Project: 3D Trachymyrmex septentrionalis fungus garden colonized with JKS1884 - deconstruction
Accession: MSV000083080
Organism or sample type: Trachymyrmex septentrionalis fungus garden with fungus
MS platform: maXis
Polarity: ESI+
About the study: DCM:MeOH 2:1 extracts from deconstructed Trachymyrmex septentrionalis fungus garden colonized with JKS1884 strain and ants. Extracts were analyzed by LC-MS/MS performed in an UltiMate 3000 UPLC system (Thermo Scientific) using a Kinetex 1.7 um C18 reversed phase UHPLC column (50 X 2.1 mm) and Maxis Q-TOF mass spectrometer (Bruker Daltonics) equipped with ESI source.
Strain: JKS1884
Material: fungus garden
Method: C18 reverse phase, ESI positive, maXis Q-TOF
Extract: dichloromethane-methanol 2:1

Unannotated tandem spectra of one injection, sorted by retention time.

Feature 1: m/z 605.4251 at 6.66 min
Product m/z	relative abundance
98.9882	51
107.0887	56
111.0827	43
124.9420	43
133.1057	34
139.1143	32
148.1272	39
171.1187	42
173.1141	33
185.1581	41
211.1100	35
229.1500	56
231.2009	35
237.0395	58
239.0676	36
242.1670	47
247.1346	35
247.2001	38
247.2456	33
266.1385	43
277.2279	41
282.1779	44
334.2292	34
375.2657	45
376.2654	36
387.1408	42
434.3094	49
436.3659	41
437.2358	37
467.3256	38
479.0947	41
481.2595	44
498.2794	39
567.3572	37
603.3607	34
605.4227	999

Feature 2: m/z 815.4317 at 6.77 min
Product m/z	relative abundance
120.9706	105
121.1018	50
176.9909	63
184.0739	999
205.0825	70
219.0045	44
231.0024	45
289.0447	59
303.1008	44
407.2879	41
440.2312	44
442.2324	58
483.3087	68
499.2971	100
500.3000	44
553.3391	87
581.2909	69

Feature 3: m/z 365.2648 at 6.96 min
Product m/z	relative abundance
105.0724	83
109.0979	47
137.0977	68
140.0658	58
145.0512	63
147.1152	56
177.1273	52
179.1706	69
180.0931	47
184.0714	56
186.1500	46
223.1682	56
235.1302	999
236.0228	64
236.1350	148
272.2496	51
289.2494	70
309.1734	48
323.1892	52
324.2856	167
325.2952	64
363.2854	61

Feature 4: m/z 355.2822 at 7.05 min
Product m/z	relative abundance
100.1135	58
296.2905	42
296.3296	752
297.3325	107
338.3782	999
339.3786	293
355.2822	659

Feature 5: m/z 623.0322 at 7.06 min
Product m/z	relative abundance
269.9344	48
289.9411	59
329.9551	47
331.9538	101
351.9586	106
353.9573	62
373.9616	62
393.9700	250
395.9642	42
413.9769	145
415.9707	119
455.9875	171
457.9834	56
475.9929	233
477.9883	434
478.9802	46
540.0056	999
541.0112	112
558.0162	312
559.0194	40
623.0326	929

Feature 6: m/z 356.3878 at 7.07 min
Product m/z	relative abundance
296.3306	367
297.3337	92
338.3763	999
339.3796	268
354.3698	54
356.3886	194

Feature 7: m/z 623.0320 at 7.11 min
Product m/z	relative abundance
274.9315	41
287.9462	53
289.9438	78
290.9285	44
291.9391	49
329.9597	44
331.9536	156
351.9583	95
353.9532	42
373.9625	45
393.9699	238
395.9661	41
413.9775	156
415.9735	166
455.9875	223
457.9847	51
475.9934	273
477.9903	390
478.9902	47
540.0071	999
541.0074	113
558.0169	333
623.0323	837

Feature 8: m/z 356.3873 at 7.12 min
Product m/z	relative abundance
296.3301	444
297.3344	106
338.3121	48
338.3750	999
339.3794	271
340.3781	44
354.3681	55
354.4042	62
356.3846	180

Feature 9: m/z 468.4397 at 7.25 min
Product m/z	relative abundance
102.0927	195
123.1178	40
184.1722	43
311.2939	642
312.2956	144
328.3211	144
329.3255	73
368.3501	999
369.3535	226
468.4413	345

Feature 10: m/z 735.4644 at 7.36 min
Product m/z	relative abundance
153.0537	240
207.1012	361
211.0574	330
223.1293	241
247.1288	220
253.1028	267
263.1232	819
277.1407	275
317.2066	227
333.2020	551
335.1447	426
335.2194	717
389.2278	276
391.2471	367
405.2260	279
407.2359	483
423.2328	584
424.2405	219
435.2366	437
437.2481	297
447.2352	270
449.2517	251
463.2671	416
475.2586	267
487.2658	999
488.2661	273
501.2789	402
517.3530	313
557.3492	404
575.3538	809
589.3729	275
607.3521	294
613.3721	289
647.3770	630
648.3807	236
735.4580	312

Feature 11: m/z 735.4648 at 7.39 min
Product m/z	relative abundance
207.0993	181
211.0575	116
263.1257	275
333.2034	109
335.1460	223
377.1913	92
389.2325	84
391.2065	95
405.2233	87
407.2368	106
423.2339	90
435.2328	165
445.2563	227
446.2611	92
447.2335	999
448.2381	231
451.3188	259
452.3195	243
461.2505	367
462.2523	155
463.2632	252
487.2659	258
501.2812	147
519.2557	122
557.3439	154
573.3406	322
574.3410	95
575.3528	338
576.3576	115
589.3693	85
607.3464	540
608.3453	205
613.3673	92
647.3771	290
648.3816	97
735.4633	185

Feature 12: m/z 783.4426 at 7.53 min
Product m/z	relative abundance
120.9644	54
133.1034	50
145.1027	69
176.9939	56
184.0739	999
205.1147	45
205.1368	43
213.1296	42
236.1493	116
260.1475	56
263.2418	40
291.1223	56
302.1148	48
337.2747	45
373.2321	53
387.2141	45
403.2250	46
443.2524	105
455.2413	44
483.3019	54
539.3458	89
599.5015	78
633.4380	41
649.4355	41

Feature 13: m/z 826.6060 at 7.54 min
Product m/z	relative abundance
144.1062	93
162.1178	69
184.0737	999
185.0749	64
236.1490	431
237.1528	71
260.1440	84
278.1649	67
372.2460	76
390.2512	109
402.2455	213
404.2630	62
494.3510	107
496.2823	67
496.3685	178
497.3634	73
498.3819	121
512.3556	231
514.3701	272
515.3728	74
662.4548	88
664.4821	100
678.4584	306
679.4714	157
680.4632	118
720.5124	85
757.5717	70
758.5984	146
759.5869	105
774.5832	357
775.5891	200
790.5800	149
791.5906	170
792.5970	128
808.5955	64
826.6062	92

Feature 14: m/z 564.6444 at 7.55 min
Product m/z	relative abundance
95.0863	11
147.0960	9
149.0571	11
157.0576	10
157.1034	15
161.1346	10
172.0029	8
181.1599	10
183.1134	10
184.0749	8
185.0842	8
199.1083	9
201.0727	8
207.0929	9
229.1609	8
249.1145	9
254.2791	9
268.2689	10
268.2960	8
269.2027	15
278.0699	8
282.2803	10
284.3265	18
300.2859	13
312.3323	8
340.3979	13
341.2751	8
355.2397	9
359.1476	8
467.3737	8
548.5941	14
549.5642	10
562.6234	10
562.7590	9
564.6427	999

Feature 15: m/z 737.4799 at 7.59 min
Product m/z	relative abundance
153.0517	147
184.0740	764
207.1000	330
209.1149	98
211.0592	170
223.1342	91
263.1230	253
279.1195	170
308.1613	91
331.1869	87
333.2083	164
335.1453	216
363.1777	120
389.2305	108
423.2297	147
433.3062	97
434.3048	100
435.2340	170
445.2578	302
447.2338	999
448.2429	214
461.2568	415
462.2572	158
474.3715	91
519.2561	142
559.3605	200
573.3451	383
574.3447	119
577.3690	398
578.3713	176
591.3818	123
599.5093	162
607.3488	495
608.3358	165
735.4671	111
737.4849	469

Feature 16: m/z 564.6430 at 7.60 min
Product m/z	relative abundance
95.0871	9
109.1056	13
110.1011	9
125.0959	12
135.1185	8
137.1379	8
147.0798	12
149.0634	21
159.1036	8
163.0811	9
166.1403	13
173.1119	9
181.1549	12
187.1512	9
188.1529	8
193.0831	11
199.0613	9
209.1157	8
215.1351	8
218.1333	23
247.0851	10
268.2683	9
282.2820	10
283.2024	9
284.3341	10
300.2845	8
312.3568	16
327.2110	11
337.2780	8
339.1278	9
465.3571	8
467.3783	11
468.3747	8
562.3857	10
562.6422	12
564.6417	999

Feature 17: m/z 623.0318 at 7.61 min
Product m/z	relative abundance
125.9928	43
287.9484	46
289.9438	70
331.9534	120
333.9505	48
351.9620	95
353.9531	53
393.9681	238
395.9669	53
413.9780	124
415.9711	147
455.9859	226
457.9810	69
475.9941	222
477.9883	381
478.9890	41
540.0058	999
541.0098	108
558.0154	340
623.0319	975

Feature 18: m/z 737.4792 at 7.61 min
Product m/z	relative abundance
184.0742	657
207.1011	196
211.0565	185
221.1180	119
236.1494	105
253.1056	122
263.1194	175
264.1246	108
277.1382	146
319.2230	131
323.1450	156
335.1537	163
349.1626	186
405.2304	139
423.2260	139
435.2346	211
445.2564	181
447.2375	999
448.2371	351
461.2503	523
462.2499	129
474.3727	128
487.2602	168
489.2782	115
519.2577	237
559.3607	177
573.3490	330
574.3419	140
575.3892	190
577.3697	349
578.3691	118
599.4937	188
607.3506	437
608.3388	167
735.4676	233
737.4832	312

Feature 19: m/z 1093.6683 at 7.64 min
Product m/z	relative abundance
221.1127	41
293.1314	47
305.1367	46
333.2005	52
434.2231	47
443.2402	57
447.2318	40
555.3307	50
562.3430	53
569.3533	42
603.3530	51
615.3458	69
627.3586	54
629.3650	45
657.3526	43
661.3589	42
666.6397	51
667.6342	66
669.3929	44
697.4123	50
715.4450	51
734.4379	47
739.4310	65
769.4668	46
773.4499	42
787.4682	44
845.4943	45
899.5449	43
933.5566	156
934.5634	86
935.5571	54
947.5769	57
1005.5809	70
1006.5783	52
1059.6456	69
1093.6636	999

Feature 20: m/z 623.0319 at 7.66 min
Product m/z	relative abundance
204.9742	45
289.9414	58
290.9291	43
291.9362	37
329.9580	42
331.9539	98
351.9615	78
353.9569	48
373.9632	39
393.9699	229
395.9649	41
413.9759	141
415.9717	144
455.9879	195
457.9835	75
475.9933	205
477.9894	346
478.9933	56
540.0060	902
541.0084	115
558.0151	303
620.7043	50
623.0312	999

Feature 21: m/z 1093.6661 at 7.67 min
Product m/z	relative abundance
333.2051	60
443.2398	46
477.2426	37
585.3288	31
587.3590	43
589.3307	57
601.3337	36
603.3537	44
615.3542	43
627.3451	38
643.3852	31
645.3722	30
661.3423	33
685.3782	33
727.4378	33
739.4371	39
753.4625	47
755.4493	35
771.4550	32
773.4495	48
787.4629	59
845.4571	48
899.5596	38
900.5496	36
931.5720	68
933.5556	202
934.5544	96
935.5703	32
947.5703	82
948.5698	34
1005.5832	61
1006.5777	47
1059.6567	51
1060.6658	53
1091.6724	45
1093.6649	999

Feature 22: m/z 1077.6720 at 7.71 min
Product m/z	relative abundance
333.1995	86
349.1976	77
351.2062	74
461.2433	81
475.2618	79
517.2722	75
531.2870	71
585.3371	86
589.3375	103
611.3447	69
645.3638	81
659.3737	84
669.3887	69
717.4422	72
739.4490	76
753.4636	78
755.4604	77
757.4619	82
758.4576	90
771.4728	161
772.4790	97
773.4564	106
787.4805	80
881.5609	68
899.5342	111
915.5457	104
915.5867	104
916.5669	93
917.5782	214
918.5665	126
931.5717	74
933.5771	86
934.5535	78
989.5736	81
1075.6636	188
1077.6720	999

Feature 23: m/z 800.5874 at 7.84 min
Product m/z	relative abundance
144.1039	144
184.0732	999
185.0763	88
218.1428	74
236.1500	461
326.3785	62
360.1992	77
361.2087	74
402.2455	108
416.2623	82
456.3740	147
457.3649	57
474.3782	584
475.3866	267
508.3388	67
598.4185	130
599.4377	85
612.4595	76
628.4828	127
637.4849	61
638.5029	95
640.4840	245
641.4839	176
654.4955	205
655.4905	71
656.4784	81
666.5001	83
667.4863	61
731.5665	59
732.5774	169
733.5745	121
748.5752	269
749.5904	169
750.5829	79
766.5952	67
800.5953	88

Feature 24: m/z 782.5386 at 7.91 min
Product m/z	relative abundance
113.0222	56
157.0458	64
184.0739	233
185.0431	229
186.0509	52
201.0370	999
202.0442	273
203.0521	729
204.0565	76
295.1145	107
312.1189	298
313.1250	366
314.1301	50
320.2564	592
321.2573	145
330.1529	167
390.2945	631
391.2990	140
404.3120	433
405.3170	74
420.3111	149
422.3212	58
498.3052	85
554.3290	339
555.3366	115
568.3383	48
582.3607	262
583.3671	231
584.3789	88
599.5082	46
600.3741	54
612.3710	322
613.3696	75
764.5302	213
765.5352	68
782.5412	959

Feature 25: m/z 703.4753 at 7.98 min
Product m/z	relative abundance
153.0536	64
184.0737	999
185.0755	45
209.1155	133
211.0563	60
223.1305	72
247.1309	117
295.1514	41
303.1563	157
317.2064	78
335.1873	44
335.2185	146
351.1780	113
362.1707	58
373.2331	43
375.1765	100
391.2448	126
403.2417	50
431.2411	41
443.2771	53
445.2570	52
458.3017	45
463.2652	109
485.2867	71
486.2943	205
487.2986	61
499.3036	48
503.2952	131
504.2972	52
515.2956	63
527.2978	379
528.3010	109
597.3745	152
598.3779	62
615.3866	379
616.3942	147

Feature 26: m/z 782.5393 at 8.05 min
Product m/z	relative abundance
184.0739	162
320.2564	40
384.1639	80
638.3876	999
639.3905	336
640.3885	78
750.5112	62
764.5277	61
782.5367	172

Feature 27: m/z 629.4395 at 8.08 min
Product m/z	relative abundance
111.0845	99
147.1157	167
151.1156	72
157.1003	75
195.0980	77
206.1884	79
207.1023	181
221.1150	122
227.1267	71
233.1164	152
247.1295	698
261.1417	100
262.1609	74
263.1231	77
303.1907	94
305.1368	166
317.2096	999
318.2104	316
319.2284	117
321.2450	96
333.2053	196
334.2128	75
335.2173	312
389.2273	250
429.2712	88
501.3141	262
501.3516	86
502.3059	104
503.3314	99
515.3560	84
516.3806	63
541.3516	407
542.3577	188
545.3783	96
612.4305	99
627.4327	94

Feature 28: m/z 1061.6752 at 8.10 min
Product m/z	relative abundance
333.2039	211
431.2367	115
445.2589	138
475.2684	123
505.2817	134
531.3290	176
557.3355	108
571.3611	166
587.3571	113
615.3491	157
617.3591	116
629.3604	149
643.3762	120
683.4357	112
727.4359	123
729.4599	112
731.4578	136
739.4295	114
739.4705	131
741.4584	110
754.4486	109
755.4800	167
756.4655	125
769.4525	192
801.4780	127
813.4736	118
901.5665	205
955.5887	108
956.5819	107
971.5647	134
973.5847	649
974.5953	402
975.6008	130
1027.6776	132
1059.6613	442
1061.6830	999

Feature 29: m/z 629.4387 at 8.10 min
Product m/z	relative abundance
175.1076	52
195.0986	74
207.0997	300
233.1147	359
234.1171	68
247.1299	418
248.1329	80
261.1445	108
263.1248	64
291.1180	187
303.1933	95
317.2078	999
318.2101	251
319.1511	97
319.2211	52
333.2043	104
335.2177	332
336.2234	78
361.1977	82
375.2138	87
389.2290	183
390.2309	69
403.2461	67
445.2895	93
500.3451	133
501.3172	251
502.3157	72
503.3337	69
505.3519	95
513.3552	78
541.3512	959
542.3553	282
543.3574	66
611.4293	169
612.4275	82
629.4355	115

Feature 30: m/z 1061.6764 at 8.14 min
Product m/z	relative abundance
333.2030	142
405.2217	69
445.2519	67
503.2606	78
531.3256	60
557.3421	61
571.3575	82
587.3542	73
588.3624	58
599.3552	61
601.3692	59
617.3700	63
629.3720	121
643.3829	80
655.3777	62
683.4501	69
699.4441	70
713.4565	61
729.4619	64
733.4548	63
755.4791	110
795.4667	60
813.4783	143
814.4881	61
827.4986	70
843.5681	100
867.5643	83
899.5801	64
901.5646	163
902.5698	76
939.5856	68
955.5803	75
973.5900	638
974.5911	392
975.5970	106
1061.6793	999
